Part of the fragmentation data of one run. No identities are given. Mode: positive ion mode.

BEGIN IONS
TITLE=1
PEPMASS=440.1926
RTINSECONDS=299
145.028 22
149.061 3
177.054 100
178.057 13
265.157 9
308.061 10
325.102 6
351.086 6
END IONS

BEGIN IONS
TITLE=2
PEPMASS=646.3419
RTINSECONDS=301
86.094 7
120.075 8
143.080 10
147.040 9
154.994 6
157.128 10
173.129 10
175.117 10
178.054 7
195.083 15
201.123 18
213.167 6
215.137 100
217.159 8
218.150 7
223.069 8
226.102 8
228.133 8
229.158 9
233.161 9
242.188 7
280.171 7
283.202 7
328.226 11
357.222 7
462.270 13
464.214 10
464.281 38
465.277 10
467.315 7
468.184 8
536.208 7
538.215 7
554.230 13
600.856 6
644.012 19
END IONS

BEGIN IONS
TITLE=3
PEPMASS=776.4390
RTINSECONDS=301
86.096 4
158.137 5
177.051 10
185.129 4
207.062 5
253.124 6
272.185 5
285.124 7
286.130 5
298.207 12
299.138 100
299.216 4
300.142 22
301.146 6
303.130 10
311.214 9
330.167 5
337.099 5
369.152 5
391.185 5
418.228 9
429.246 13
445.269 8
461.152 18
462.147 6
462.266 5
463.221 6
464.283 25
465.285 15
479.166 20
480.158 6
519.304 5
526.318 4
576.323 10
577.327 5
601.261 5
END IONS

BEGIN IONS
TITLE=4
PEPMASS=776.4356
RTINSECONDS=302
185.126 7
190.052 4
201.117 4
205.095 4
207.065 7
218.140 4
235.143 6
245.130 5
263.135 8
285.124 6
298.210 23
299.137 100
300.143 13
301.147 5
303.135 6
311.213 4
391.200 6
401.259 4
418.227 14
429.253 7
445.280 4
449.319 5
461.149 9
463.236 10
464.280 18
465.280 4
477.146 4
479.167 14
480.272 7
510.266 4
538.270 5
548.332 6
555.293 7
576.319 9
577.317 5
668.379 4
END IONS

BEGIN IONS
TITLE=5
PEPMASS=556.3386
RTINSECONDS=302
109.103 14
129.103 17
177.052 100
178.051 14
199.179 13
208.068 13
227.172 27
228.141 13
229.154 100
230.158 20
233.163 23
251.179 14
253.204 18
261.159 23
312.192 11
331.235 10
343.227 12
343.259 54
344.264 19
349.284 15
365.280 13
375.256 14
381.316 11
395.292 19
500.282 21
502.287 39
503.302 21
504.314 26
518.199 10
518.280 12
520.268 11
520.309 50
521.311 14
522.312 14
536.293 11
554.233 27
END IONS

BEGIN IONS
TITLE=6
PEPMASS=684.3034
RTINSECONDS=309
120.083 14
121.100 10
126.022 45
136.076 12
147.044 12
151.076 100
159.095 13
175.077 16
177.088 13
177.124 13
191.106 74
199.177 14
201.119 10
203.184 9
205.121 26
207.063 13
217.085 10
219.145 9
222.080 12
227.177 14
245.129 16
245.183 13
247.095 17
248.100 13
276.125 18
287.199 16
327.111 13
358.206 55
359.201 12
365.247 10
370.194 16
383.254 11
508.278 27
509.279 10
614.297 10
622.025 11
END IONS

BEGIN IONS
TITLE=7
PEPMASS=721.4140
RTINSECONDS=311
86.096 10
101.075 4
120.079 4
129.104 4
136.071 3
156.071 3
159.090 6
160.096 3
207.065 4
213.127 3
215.102 3
215.137 100
216.143 10
217.144 3
229.160 3
252.134 3
262.166 3
272.157 3
283.140 4
300.165 4
315.160 3
316.186 35
317.188 8
318.103 4
374.243 3
381.319 3
395.294 5
413.305 5
462.268 6
478.252 4
522.323 5
589.326 3
718.340 4
718.389 4
END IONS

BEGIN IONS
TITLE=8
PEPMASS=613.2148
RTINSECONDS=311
93.072 7
101.069 6
110.070 11
120.082 14
123.076 5
129.102 6
145.022 12
159.083 6
160.089 8
166.096 6
177.051 100
178.054 17
185.127 5
188.151 5
191.141 5
199.097 6
201.112 6
205.117 7
213.158 6
215.128 13
217.080 11
217.127 7
244.100 8
244.141 5
246.105 6
249.126 6
255.117 7
306.109 6
338.167 5
341.183 12
359.198 7
378.092 6
420.137 13
437.163 6
439.237 8
439.273 5
END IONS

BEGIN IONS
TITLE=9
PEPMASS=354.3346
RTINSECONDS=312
77.042 7
105.073 12
109.105 7
115.050 5
121.099 8
137.106 7
140.140 6
141.056 5
170.069 5
189.141 5
198.179 10
200.200 100
201.203 15
202.207 8
209.060 6
223.114 6
266.157 10
354.332 96
END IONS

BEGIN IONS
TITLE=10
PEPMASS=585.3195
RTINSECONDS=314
86.095 8
110.072 8
119.051 6
136.075 8
137.058 7
159.092 6
165.081 6
175.118 13
183.150 6
185.127 6
195.087 7
199.180 14
203.105 8
211.137 7
216.099 100
217.082 6
217.103 5
218.151 5
226.976 6
229.155 10
233.170 7
239.160 6
242.134 7
249.075 5
271.109 6
288.208 7
314.124 6
329.184 64
330.188 27
342.158 8
357.177 19
358.196 6
462.283 6
485.258 6
510.246 6
558.011 10
END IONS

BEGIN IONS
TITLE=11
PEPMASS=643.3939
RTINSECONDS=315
127.053 6
159.027 7
165.089 6
173.076 6
173.121 9
177.051 6
183.145 10
187.147 8
197.129 6
199.182 24
201.116 15
206.132 6
215.139 10
227.173 100
228.164 9
229.151 8
229.177 7
233.164 13
244.165 7
253.194 6
261.124 10
263.142 9
286.178 7
299.145 9
326.247 12
393.292 6
395.334 7
423.345 6
467.304 7
469.290 8
474.195 6
507.257 6
527.297 7
539.256 7
554.239 8
643.385 10
END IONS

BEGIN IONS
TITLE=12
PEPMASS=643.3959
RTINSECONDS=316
86.097 13
120.076 6
129.101 6
141.143 6
145.099 6
165.090 8
177.053 15
185.169 6
186.128 6
187.142 11
189.122 6
197.100 7
199.176 10
203.110 6
207.061 6
215.137 8
217.117 8
223.148 7
227.175 100
228.178 13
246.183 6
261.126 17
302.097 6
313.166 6
326.214 12
326.237 9
327.246 6
462.267 9
467.298 11
470.299 6
475.280 10
533.347 6
544.269 6
554.254 8
641.314 9
641.372 12
END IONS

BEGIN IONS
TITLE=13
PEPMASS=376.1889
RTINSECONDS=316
105.072 6
107.087 7
109.099 13
110.073 14
117.067 6
121.065 6
136.076 7
151.069 5
159.097 5
161.092 10
161.133 7
163.073 7
165.089 7
171.116 13
175.074 23
175.115 14
187.107 8
191.103 7
194.115 8
201.127 6
203.105 7
203.174 6
206.115 6
215.142 7
217.125 9
225.096 6
227.177 12
245.184 9
255.172 8
273.178 41
290.205 14
310.271 12
324.154 5
339.293 9
344.255 82
361.281 100
END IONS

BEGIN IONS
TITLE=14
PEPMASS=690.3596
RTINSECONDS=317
110.070 4
120.064 4
126.016 5
135.116 4
136.076 12
159.108 5
174.038 5
192.036 4
192.065 26
193.065 6
209.133 5
212.114 4
215.137 8
217.119 5
231.166 6
243.130 7
269.128 4
291.193 4
294.181 4
334.150 7
337.256 19
338.254 4
379.292 5
462.267 100
463.268 34
464.263 7
465.274 6
475.284 5
480.278 11
502.304 4
528.303 6
653.317 15
654.330 9
671.327 6
688.400 6
690.361 6
END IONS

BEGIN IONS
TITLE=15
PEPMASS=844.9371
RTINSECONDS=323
86.095 11
132.110 6
136.075 8
175.117 7
185.162 6
187.105 11
204.083 7
213.158 8
215.134 7
219.131 100
220.135 18
229.113 8
242.147 7
258.148 6
329.186 17
330.158 15
342.181 6
343.195 15
344.149 6
344.185 44
346.176 6
347.186 39
348.188 13
360.187 9
378.190 9
442.246 8
460.284 11
477.243 7
492.277 7
601.341 7
671.350 6
688.360 31
689.358 16
690.380 7
768.873 7
844.949 7
END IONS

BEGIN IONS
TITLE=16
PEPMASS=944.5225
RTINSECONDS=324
129.055 10
141.017 13
147.063 13
149.142 6
159.027 14
163.058 10
177.159 5
189.162 11
203.177 8
207.167 5
217.192 10
219.167 8
221.185 11
229.191 8
233.187 9
245.193 9
255.084 6
273.094 7
305.085 8
309.110 7
323.095 10
339.089 11
383.327 8
405.349 8
423.357 77
424.365 33
441.369 100
442.369 51
443.373 9
581.377 6
599.391 28
601.395 5
617.401 8
635.415 5
636.404 5
797.448 6
END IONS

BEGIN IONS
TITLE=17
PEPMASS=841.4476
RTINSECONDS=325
86.097 12
101.072 12
177.056 16
201.122 16
215.134 11
219.132 100
220.135 20
230.111 17
237.130 10
242.147 18
244.126 10
265.107 11
265.131 9
312.151 10
328.177 12
329.174 14
330.164 11
342.182 10
344.180 25
347.191 73
360.184 31
378.199 30
379.207 9
446.264 14
460.276 13
462.262 9
463.276 18
470.229 16
470.261 10
471.242 11
491.281 32
492.272 19
553.266 9
574.315 10
688.370 40
689.371 21
END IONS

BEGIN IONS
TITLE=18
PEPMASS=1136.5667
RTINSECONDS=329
217.117 100
218.114 14
219.119 11
240.192 6
348.165 16
349.143 6
373.143 11
431.327 6
433.333 15
455.323 6
482.273 7
498.280 15
516.276 8
525.165 7
531.341 8
533.241 6
533.320 7
558.186 6
583.236 9
583.278 30
584.275 14
606.325 6
609.363 18
610.362 7
634.292 19
651.286 6
662.255 7
976.600 7
1028.533 7
1117.001 6
1123.536 7
1131.806 6
1132.275 6
1132.453 6
END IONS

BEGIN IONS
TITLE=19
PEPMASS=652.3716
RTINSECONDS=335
86.099 7
120.082 10
153.125 7
165.080 8
166.086 8
173.126 6
183.139 6
185.084 6
185.135 10
185.161 5
187.146 11
205.121 7
209.163 6
263.106 9
263.137 100
264.138 11
284.157 16
300.145 6
311.224 5
327.235 6
335.193 6
367.256 7
411.314 6
415.213 6
421.343 17
423.326 6
425.331 7
453.280 6
473.337 5
475.343 8
500.298 7
503.255 5
583.280 5
615.380 6
649.337 10
650.360 8
END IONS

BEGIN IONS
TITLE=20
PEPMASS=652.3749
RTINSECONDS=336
86.083 6
105.063 6
130.066 4
151.073 4
165.091 7
169.129 6
177.058 4
185.132 8
187.142 4
199.143 4
205.095 5
229.158 8
247.078 4
263.137 100
264.139 15
265.144 6
285.166 5
286.231 5
293.217 7
309.250 4
376.223 10
421.345 4
422.357 5
423.341 5
425.337 5
426.204 4
439.344 6
440.338 5
457.310 4
473.310 5
475.324 7
517.275 4
633.331 5
636.409 5
649.346 12
650.354 5
END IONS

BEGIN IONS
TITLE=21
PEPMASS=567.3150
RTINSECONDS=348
91.055 4
106.064 4
110.073 11
116.068 10
130.087 4
147.112 5
180.089 4
185.128 6
190.103 4
191.104 5
198.089 74
199.096 10
200.104 4
203.081 4
205.122 7
208.116 4
226.083 100
227.085 15
229.111 4
229.152 10
251.169 4
255.148 4
257.196 4
260.149 5
270.196 4
275.137 5
277.199 4
283.172 9
291.167 4
305.067 4
313.144 4
339.167 17
373.284 4
474.176 4
496.521 6
565.327 4
END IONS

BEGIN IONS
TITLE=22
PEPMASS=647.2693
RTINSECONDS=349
86.096 4
115.040 3
136.075 4
165.095 3
189.106 4
190.086 5
205.096 7
255.115 5
271.108 4
273.126 3
279.228 6
286.125 5
297.243 7
299.137 100
300.143 15
301.121 8
303.133 3
317.112 4
326.121 5
327.130 9
328.131 3
329.152 6
335.216 6
337.228 13
413.166 6
441.161 12
443.177 10
473.316 3
647.274 22
END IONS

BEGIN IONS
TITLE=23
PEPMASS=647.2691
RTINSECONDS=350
115.036 4
136.071 4
177.089 4
190.085 11
191.092 4
205.095 11
215.080 3
217.030 4
217.092 4
255.109 8
256.113 4
271.141 4
273.126 5
283.104 6
285.119 4
286.130 7
287.134 4
299.136 100
300.141 24
301.115 17
302.115 4
326.123 3
327.131 12
329.152 8
331.128 4
337.236 4
383.156 4
411.148 6
413.164 4
414.171 3
441.161 10
442.169 6
443.179 14
473.320 6
515.224 5
647.272 25
END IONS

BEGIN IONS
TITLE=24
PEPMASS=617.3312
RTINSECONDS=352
95.087 6
105.071 5
107.085 7
110.068 9
111.078 5
129.106 5
135.120 5
151.075 17
161.129 5
165.090 10
175.075 19
177.127 6
191.097 7
201.091 6
201.123 5
205.085 7
217.087 14
217.135 5
218.089 6
246.187 10
247.097 6
255.109 6
255.142 6
285.113 6
299.138 7
313.153 100
314.156 24
315.156 7
359.262 8
413.184 5
423.314 6
440.238 5
441.333 7
477.993 7
540.010 10
615.354 5
END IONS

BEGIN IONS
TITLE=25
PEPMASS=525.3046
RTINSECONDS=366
107.079 4
112.087 4
116.073 7
126.020 5
133.103 7
141.129 4
146.099 4
147.078 7
147.112 6
155.115 5
161.135 9
171.117 4
174.144 4
175.111 9
175.147 8
184.075 100
185.048 6
185.081 13
185.134 5
190.161 4
201.113 6
201.167 4
217.079 4
227.175 4
241.200 6
247.064 4
258.093 5
259.195 4
269.163 13
297.144 4
299.170 4
313.166 4
342.142 4
367.184 5
372.266 4
437.247 4
END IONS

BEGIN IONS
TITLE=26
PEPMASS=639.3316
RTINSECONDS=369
120.080 8
125.135 5
133.099 5
147.108 5
165.091 100
166.093 22
167.067 22
169.098 10
171.119 7
184.079 5
187.147 14
192.056 5
207.121 6
229.156 34
233.152 5
235.109 7
242.190 5
247.248 5
257.225 7
286.170 6
287.276 5
299.131 6
309.146 6
312.236 6
341.118 11
361.267 6
362.270 7
373.181 7
395.365 11
427.323 7
429.377 9
443.356 7
447.280 6
464.316 5
583.307 5
604.349 5
END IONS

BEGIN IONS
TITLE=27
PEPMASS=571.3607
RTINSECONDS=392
86.098 4
104.108 11
107.083 3
125.000 4
145.097 3
161.129 3
175.075 7
180.145 3
184.071 100
185.080 11
185.129 4
201.087 4
216.079 7
217.058 3
217.084 24
247.097 21
248.102 8
257.079 4
291.086 13
496.355 9
END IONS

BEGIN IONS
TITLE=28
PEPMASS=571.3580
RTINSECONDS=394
86.092 6
106.048 7
112.084 7
114.109 6
121.067 6
125.001 10
146.971 7
147.081 6
151.077 11
159.088 8
184.072 100
185.090 11
189.162 9
192.075 9
195.160 6
209.126 6
216.070 9
217.088 30
223.165 6
240.098 8
245.079 9
247.093 13
248.100 6
252.103 6
291.088 13
292.928 7
350.232 6
351.295 6
361.275 6
377.282 6
396.338 7
399.286 6
424.313 6
475.285 8
496.366 6
558.323 7
END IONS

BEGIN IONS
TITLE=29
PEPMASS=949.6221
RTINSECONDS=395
184.041 4
184.072 100
185.059 3
454.289 4
459.255 3
496.339 83
497.339 22
498.337 6
518.322 11
END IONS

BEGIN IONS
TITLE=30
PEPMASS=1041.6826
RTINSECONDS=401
104.107 19
184.072 11
478.326 3
496.336 100
497.340 29
498.345 5
518.319 11
519.330 3
546.352 93
547.356 28
548.358 5
599.441 4
649.453 4
1041.684 40
END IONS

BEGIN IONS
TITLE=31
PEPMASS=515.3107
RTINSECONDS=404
104.106 47
126.023 4
130.047 3
146.985 11
184.072 4
199.147 3
208.064 4
213.161 5
230.112 4
240.143 4
240.229 5
247.139 6
269.232 3
270.082 4
295.201 3
313.272 17
322.293 3
337.246 7
355.259 3
407.288 3
459.244 100
460.250 6
462.263 15
463.273 4
480.280 3
496.349 4
END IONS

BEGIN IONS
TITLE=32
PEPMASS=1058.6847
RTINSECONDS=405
239.207 4
308.287 3
339.288 32
340.290 5
462.292 12
478.310 3
479.257 3
480.306 100
481.231 4
481.306 37
482.317 4
496.342 8
544.338 4
1055.453 3
END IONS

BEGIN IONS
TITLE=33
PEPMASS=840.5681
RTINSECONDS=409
104.105 17
121.079 3
135.123 3
155.080 3
184.072 14
195.070 3
201.054 3
251.157 3
270.147 3
302.216 3
409.307 3
445.169 3
485.261 29
486.262 9
522.350 17
523.356 8
544.338 100
545.341 19
END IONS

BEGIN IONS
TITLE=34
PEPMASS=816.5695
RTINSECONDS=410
104.107 45
184.072 4
485.263 43
486.265 10
544.336 100
545.341 26
546.340 8
END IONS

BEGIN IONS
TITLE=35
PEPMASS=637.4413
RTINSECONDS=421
86.091 5
91.054 7
95.083 8
123.045 9
123.096 7
136.119 6
137.131 7
145.093 6
147.113 5
159.091 5
163.144 8
165.090 16
187.150 8
189.078 5
192.185 7
201.090 6
201.116 5
217.032 7
258.228 5
297.234 6
317.209 100
318.203 20
319.223 6
323.094 6
325.211 14
342.216 7
343.224 17
343.330 5
344.251 8
423.322 7
443.336 5
459.319 5
547.350 6
555.222 6
END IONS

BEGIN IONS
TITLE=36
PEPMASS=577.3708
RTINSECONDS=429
109.065 6
137.060 100
138.060 8
141.015 5
149.096 4
151.079 9
159.085 5
161.061 38
163.077 15
175.145 4
176.080 4
177.091 66
178.096 13
179.070 9
184.075 7
191.106 36
193.120 5
201.057 4
201.085 7
203.071 25
203.177 4
204.069 5
205.115 4
219.143 7
231.067 5
233.080 9
259.064 5
261.071 4
277.067 25
278.075 6
279.079 12
337.134 5
385.347 4
466.341 12
467.352 4
541.348 4
END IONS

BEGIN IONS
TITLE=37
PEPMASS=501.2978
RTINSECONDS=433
119.056 3
120.967 6
163.976 3
175.121 3
195.001 4
308.943 4
322.276 3
341.301 12
381.296 4
443.243 12
461.263 100
462.256 4
477.223 3
END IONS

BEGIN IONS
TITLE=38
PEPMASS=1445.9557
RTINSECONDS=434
482.324 100
483.332 19
504.302 8
963.638 13
964.640 5
1317.603 3
END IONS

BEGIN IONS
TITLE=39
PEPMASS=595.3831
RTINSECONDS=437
109.104 4
137.033 4
137.060 24
138.053 3
143.116 3
151.077 4
161.061 11
163.074 9
177.090 25
178.095 8
191.108 10
192.113 4
201.135 3
203.072 12
211.082 5
225.104 4
231.068 3
254.164 3
265.273 6
277.070 8
313.105 5
313.153 100
419.324 4
430.244 3
486.343 4
END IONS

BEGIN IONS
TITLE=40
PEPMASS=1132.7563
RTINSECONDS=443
104.108 14
184.070 7
506.347 3
524.368 100
525.368 29
526.386 6
546.350 9
547.362 4
1129.675 3
END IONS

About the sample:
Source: Mus musculus
MS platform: maXis
Sample: background: antibiotic treated (ampicillin, vancomycin, neomycin, metronidazole); material: ileum; treatment: vehicle gavage; health: healthy; extract: methanol-water (7:3); method: C18 reverse phase, ESI positive, maXis Impact HD
Title: Antibiotic Mice All Tissue
